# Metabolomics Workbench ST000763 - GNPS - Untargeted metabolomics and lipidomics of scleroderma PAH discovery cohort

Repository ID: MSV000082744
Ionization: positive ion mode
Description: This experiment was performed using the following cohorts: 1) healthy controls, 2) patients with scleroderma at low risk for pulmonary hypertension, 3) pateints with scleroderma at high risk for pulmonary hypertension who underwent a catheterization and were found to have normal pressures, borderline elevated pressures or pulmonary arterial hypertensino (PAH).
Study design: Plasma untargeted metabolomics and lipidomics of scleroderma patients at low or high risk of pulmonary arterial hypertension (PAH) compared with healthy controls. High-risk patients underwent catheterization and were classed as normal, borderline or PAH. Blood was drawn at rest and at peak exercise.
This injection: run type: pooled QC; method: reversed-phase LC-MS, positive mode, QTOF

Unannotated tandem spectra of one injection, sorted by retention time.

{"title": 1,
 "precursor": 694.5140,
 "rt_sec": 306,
 "ions": [[74.0988,3],[280.2624,2],[346.0137,1],[448.7818,3],[448.8189,1],[474.4618,5],[474.4833,3],[492.4703,4],[492.4879,7],[579.5315,25],[624.4177,1],[654.3942,1],[654.4251,3],[664.9833,11],[694.5190,100]]}

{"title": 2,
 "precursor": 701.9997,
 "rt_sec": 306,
 "ions": [[184.0729,50],[219.1724,18],[236.2408,5],[456.2787,100],[474.4395,14],[474.4625,44],[492.4712,31],[492.4807,14],[642.4646,24],[671.9299,24],[672.4678,8]]}

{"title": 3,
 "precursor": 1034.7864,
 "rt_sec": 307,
 "ions": [[514.4449,8],[638.4564,8],[697.4869,4],[697.5246,100],[698.5314,19],[1034.7957,77]]}

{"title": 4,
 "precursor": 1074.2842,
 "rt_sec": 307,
 "ions": [[697.5015,5],[697.5273,60],[697.5555,15],[698.5076,2],[698.5364,7],[699.5357,5],[776.4591,5],[1013.7453,3],[1043.2627,9],[1044.2783,9],[1074.2733,100]]}

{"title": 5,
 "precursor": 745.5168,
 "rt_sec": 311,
 "ions": [[184.0724,6],[219.1773,16],[220.1773,8],[633.3303,6],[642.4286,16],[687.5525,6],[689.3839,5],[713.4918,100],[745.5150,36]]}

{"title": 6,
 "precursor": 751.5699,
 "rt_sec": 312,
 "ions": [[184.0730,27],[185.0781,2],[186.0812,1],[444.2210,1],[546.4547,2],[568.4446,8],[664.4498,1],[664.4772,1],[665.4617,1],[678.5054,5],[692.4267,6],[701.5522,1],[720.5234,4],[723.5451,7],[724.5309,3],[733.5576,2],[734.4471,2],[734.5236,1],[734.5638,1],[751.5684,100]]}

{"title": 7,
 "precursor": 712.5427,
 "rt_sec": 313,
 "ions": [[184.0736,44],[518.4975,3],[540.4760,23],[664.4664,37],[701.5570,100],[712.5342,67]]}

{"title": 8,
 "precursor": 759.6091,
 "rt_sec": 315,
 "ions": [[184.0739,27],[701.5604,100],[759.6028,22]]}

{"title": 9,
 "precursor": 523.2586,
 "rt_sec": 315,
 "ions": [[107.0498,7],[115.0517,1],[116.0599,1],[121.0627,1],[129.0702,1],[131.0510,3],[131.0863,6],[133.0663,2],[141.0695,3],[144.0571,3],[147.0770,2],[159.0248,5],[159.0805,32],[215.0833,11],[253.1234,3],[523.2614,100]]}

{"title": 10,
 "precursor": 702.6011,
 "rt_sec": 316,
 "ions": [[125.0005,4],[184.0736,100],[185.0767,31],[684.5543,7]]}

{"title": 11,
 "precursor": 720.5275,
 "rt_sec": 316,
 "ions": [[621.3475,100],[720.5286,12]]}

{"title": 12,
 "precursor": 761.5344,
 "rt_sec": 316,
 "ions": [[184.0741,28],[185.0730,4],[185.0821,3],[186.0780,3],[219.1760,15],[616.1909,4],[632.3463,7],[664.4692,6],[664.4877,5],[688.3998,9],[702.5687,14],[703.5688,100],[723.5272,9],[723.5513,9],[731.5203,9],[731.5449,4],[744.4616,7]]}

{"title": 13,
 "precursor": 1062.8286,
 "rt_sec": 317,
 "ions": [[184.0717,27],[184.0828,3],[664.4791,29],[665.4881,26],[666.4798,10],[699.5283,25],[700.5253,13],[701.5287,34],[701.5742,75],[723.5040,10],[723.5310,100],[724.5452,24],[725.5549,20],[1062.8131,98],[1062.8430,14]]}

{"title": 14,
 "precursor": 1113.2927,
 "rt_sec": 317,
 "ions": [[664.4722,16],[665.4644,9],[723.5444,100],[724.5503,27],[725.5704,6],[802.4692,4],[1082.2982,9],[1082.3337,16]]}

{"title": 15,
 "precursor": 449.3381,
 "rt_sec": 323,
 "ions": [[59.0634,52],[85.1047,3],[100.1115,2],[235.1061,12],[364.2454,4],[419.2382,4],[449.3355,100]]}

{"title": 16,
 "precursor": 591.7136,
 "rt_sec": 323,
 "ions": [[59.0659,23],[100.1152,23],[101.1081,4],[178.1708,15],[533.3431,26],[591.7146,100]]}

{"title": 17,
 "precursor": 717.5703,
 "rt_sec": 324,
 "ions": [[184.0735,57],[528.4600,6],[528.4829,14],[540.4614,5],[540.4807,6],[652.4477,8],[652.4763,22],[664.4714,27],[711.5393,68],[711.5736,3],[717.5807,100]]}

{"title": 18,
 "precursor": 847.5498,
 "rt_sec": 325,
 "ions": [[177.1277,2],[184.0728,4],[219.1768,12],[394.2054,4],[552.3436,14],[574.2578,4],[606.2985,6],[612.3542,13],[662.3492,5],[664.5049,7],[711.5318,3],[718.4081,4],[749.5297,5],[770.5101,33],[774.4368,3],[774.5855,2],[787.5215,67],[788.4882,5],[817.5231,3],[830.5248,23],[830.5665,3],[847.5552,100]]}

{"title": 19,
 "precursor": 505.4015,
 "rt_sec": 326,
 "ions": [[59.0633,100],[100.1118,5],[117.0363,3],[392.2308,19],[447.3754,20],[470.3750,21]]}

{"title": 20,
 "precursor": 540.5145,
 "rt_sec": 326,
 "ions": [[59.0648,10],[100.1134,5],[372.9823,2],[523.4182,4],[540.5078,100]]}

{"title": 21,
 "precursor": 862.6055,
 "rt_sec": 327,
 "ions": [[184.0740,12],[602.5245,6],[804.5527,100],[862.6054,18]]}

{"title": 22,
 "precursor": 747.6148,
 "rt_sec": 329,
 "ions": [[184.0735,52],[689.5555,100]]}

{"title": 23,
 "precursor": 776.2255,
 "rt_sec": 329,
 "ions": [[184.0729,10],[223.0643,7],[267.0009,8],[281.0507,19],[297.0808,6],[341.0185,14],[355.0717,32],[371.1031,41],[389.1204,8],[415.0351,5],[429.0889,16],[445.1234,20],[503.1066,17],[519.1423,6],[571.4791,6],[593.4531,29],[616.1752,6],[617.1770,16],[717.4442,21],[741.1887,11],[749.5604,6],[776.2304,100]]}

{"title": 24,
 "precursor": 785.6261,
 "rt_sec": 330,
 "ions": [[184.0741,34],[185.0762,3],[310.3123,7],[361.2754,4],[727.5762,100],[767.5270,3],[767.5654,3],[767.5978,4],[768.5410,8]]}

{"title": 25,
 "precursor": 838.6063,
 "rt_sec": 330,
 "ions": [[184.0731,12],[753.5237,5],[780.5519,100],[838.5964,31]]}

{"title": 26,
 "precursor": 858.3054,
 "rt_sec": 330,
 "ions": [[59.0660,38],[100.1139,43],[752.5107,17],[776.5157,52],[776.5379,52],[800.5992,53],[858.3099,100]]}

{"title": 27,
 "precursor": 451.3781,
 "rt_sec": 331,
 "ions": [[57.0718,4],[59.0644,4],[71.0871,4],[151.0757,11],[165.0920,11],[177.0907,10],[179.1072,7],[191.1050,5],[237.1433,4],[243.1787,5],[251.1649,8],[265.1814,7],[279.1946,7],[293.2144,5],[307.2283,9],[321.2434,7],[335.2599,6],[352.3596,19],[373.3064,10],[391.3221,18],[409.3324,36],[451.3799,100]]}

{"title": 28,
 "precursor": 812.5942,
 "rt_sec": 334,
 "ions": [[184.0735,18],[627.5290,11],[752.5263,4],[754.5353,100],[794.6056,5]]}

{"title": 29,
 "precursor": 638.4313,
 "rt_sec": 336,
 "ions": [[88.1138,12],[223.0501,3],[335.1762,5],[453.1237,6],[509.1861,20],[565.2463,16],[621.3113,100],[638.4299,68]]}

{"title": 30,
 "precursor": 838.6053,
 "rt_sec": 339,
 "ions": [[184.0736,12],[578.5226,4],[780.5544,100],[838.6028,28]]}

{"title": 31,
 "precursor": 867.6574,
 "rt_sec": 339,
 "ions": [[184.0729,13],[780.5526,100],[867.6537,7]]}

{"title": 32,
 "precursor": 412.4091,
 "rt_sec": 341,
 "ions": [[83.0869,4],[100.1134,57],[156.1400,7],[212.2375,100],[227.2004,65],[230.2483,32],[297.2829,4]]}

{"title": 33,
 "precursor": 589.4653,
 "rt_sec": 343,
 "ions": [[59.0651,100],[429.3758,92]]}

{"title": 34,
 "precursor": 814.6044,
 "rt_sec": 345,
 "ions": [[184.0737,13],[756.5510,100],[814.6016,20]]}

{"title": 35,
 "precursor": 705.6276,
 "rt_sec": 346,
 "ions": [[125.0003,4],[184.0737,100],[185.0768,45],[186.0784,21],[687.5715,7]]}

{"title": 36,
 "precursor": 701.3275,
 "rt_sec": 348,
 "ions": [[184.0754,100]]}

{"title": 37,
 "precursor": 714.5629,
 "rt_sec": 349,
 "ions": [[184.0736,39],[542.4922,24],[573.4883,91],[666.4804,39],[703.5745,100],[704.5922,3]]}

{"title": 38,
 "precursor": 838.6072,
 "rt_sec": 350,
 "ions": [[184.0733,13],[653.5479,5],[780.5540,100],[838.6040,24]]}

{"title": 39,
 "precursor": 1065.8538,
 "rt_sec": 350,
 "ions": [[184.0728,16],[542.4979,6],[666.4861,30],[703.5707,100],[704.5759,12],[714.5543,4],[725.5599,69],[756.5709,5],[782.5568,6],[782.5979,4],[783.5714,5],[1065.8425,61]]}

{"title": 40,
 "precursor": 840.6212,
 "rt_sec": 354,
 "ions": [[184.0735,13],[782.5684,100],[840.6105,26]]}

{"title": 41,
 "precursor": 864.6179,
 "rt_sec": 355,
 "ions": [[184.0733,13],[604.5363,18],[806.5681,100],[864.6166,32]]}

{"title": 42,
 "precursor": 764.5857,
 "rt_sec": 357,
 "ions": [[184.0728,15],[337.2742,9],[623.5037,100],[706.5375,20]]}

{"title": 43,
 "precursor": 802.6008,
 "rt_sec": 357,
 "ions": [[184.0728,28],[219.1743,49],[220.1772,19],[597.4876,4],[619.4700,60],[743.4649,54],[744.5502,100],[785.5275,10]]}

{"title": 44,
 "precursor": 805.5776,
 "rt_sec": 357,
 "ions": [[146.9815,9],[184.0728,56],[600.5089,18],[621.4837,15],[622.4891,92],[745.4814,10],[746.4816,100]]}

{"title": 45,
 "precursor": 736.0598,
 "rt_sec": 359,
 "ions": [[184.0733,15],[185.0757,6],[186.0793,6],[502.4854,2],[502.5055,2],[503.5051,1],[520.4990,3],[521.5089,4],[522.5168,3],[528.5182,4],[529.5185,2],[546.5382,3],[552.5333,15],[652.4265,1],[676.5197,15],[677.5040,4],[682.4339,2],[683.4656,1],[706.5156,8],[708.4675,4],[709.4834,1],[736.0574,100]]}

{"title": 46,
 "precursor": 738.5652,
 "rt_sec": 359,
 "ions": [[184.0725,5],[313.2719,9],[476.3189,3],[542.4905,8],[549.4853,14],[555.4949,9],[568.5175,5],[597.4857,100],[666.4750,11],[679.4650,12],[679.4943,8],[692.4841,4],[692.5120,6],[725.5527,37],[736.1603,4]]}

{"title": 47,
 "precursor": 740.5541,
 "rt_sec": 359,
 "ions": [[184.0733,14],[557.5112,2],[599.5021,71],[681.5043,4],[740.5467,100]]}

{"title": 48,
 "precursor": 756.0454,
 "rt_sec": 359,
 "ions": [[146.9845,3],[184.0729,100],[550.4916,9],[571.4794,4],[572.4755,18],[696.4642,23],[756.0515,22]]}

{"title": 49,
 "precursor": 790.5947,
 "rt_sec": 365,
 "ions": [[184.0736,59],[605.5404,9],[649.5170,11],[732.5511,100]]}

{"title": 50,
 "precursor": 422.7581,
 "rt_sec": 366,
 "ions": [[163.0161,6],[179.0340,5],[367.1956,100],[422.7597,21]]}

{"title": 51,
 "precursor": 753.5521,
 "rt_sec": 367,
 "ions": [[125.0009,1],[184.0736,20],[185.0743,3],[612.5076,10],[664.5316,1],[665.5288,1],[694.5102,1],[707.5416,1],[724.5927,2],[753.5621,100]]}

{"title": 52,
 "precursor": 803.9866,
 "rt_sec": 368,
 "ions": [[146.9867,4],[184.0734,90],[185.0765,9],[621.4849,58],[745.4789,44],[758.5650,22],[782.5682,100],[783.5660,63],[783.5996,22],[784.5758,48]]}

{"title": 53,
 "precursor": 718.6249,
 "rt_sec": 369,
 "ions": [[184.0740,100],[185.0769,19],[700.5848,4]]}

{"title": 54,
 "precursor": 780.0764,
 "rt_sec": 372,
 "ions": [[184.0731,57],[185.0773,7],[575.5013,5],[597.4888,18],[721.4753,20],[758.5689,72],[759.5687,100],[760.5757,47],[761.5803,4]]}

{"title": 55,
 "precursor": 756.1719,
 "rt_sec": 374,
 "ions": [[184.0723,100],[185.0809,6]]}

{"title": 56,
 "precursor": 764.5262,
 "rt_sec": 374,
 "ions": [[579.5342,100],[623.5027,75],[764.5312,73]]}

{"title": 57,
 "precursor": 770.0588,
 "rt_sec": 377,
 "ions": [[184.0741,5],[579.5331,11],[580.5377,100],[581.5414,6],[752.5475,6],[758.5668,5]]}

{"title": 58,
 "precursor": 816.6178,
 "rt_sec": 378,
 "ions": [[184.0736,28],[758.5670,100]]}

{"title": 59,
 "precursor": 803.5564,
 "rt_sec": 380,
 "ions": [[184.0703,7],[219.1732,3],[220.1765,2],[327.3031,1],[502.3162,2],[502.3336,5],[504.3427,7],[575.4904,6],[575.5117,7],[575.5292,3],[579.5356,18],[601.5001,5],[662.4259,3],[663.4401,2],[716.5187,13],[743.5763,2],[761.4461,1],[763.4520,5],[784.5665,1],[785.5769,1],[786.5305,3],[803.5585,100]]}

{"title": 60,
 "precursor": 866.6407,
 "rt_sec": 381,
 "ions": [[184.0731,13],[808.5828,100],[866.6333,24]]}

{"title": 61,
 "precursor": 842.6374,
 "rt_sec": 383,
 "ions": [[184.0731,13],[784.5825,100],[842.6315,25]]}

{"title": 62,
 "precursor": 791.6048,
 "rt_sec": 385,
 "ions": [[184.0732,52],[185.0762,7],[605.5500,11],[606.5530,100],[649.5151,3],[650.5218,43]]}

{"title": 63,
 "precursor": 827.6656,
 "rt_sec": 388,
 "ions": [[184.0734,24],[185.0764,1],[463.3269,6],[628.5314,1],[768.5763,2],[769.5792,14],[788.5443,1],[789.5576,1],[809.6486,4],[827.6592,100]]}
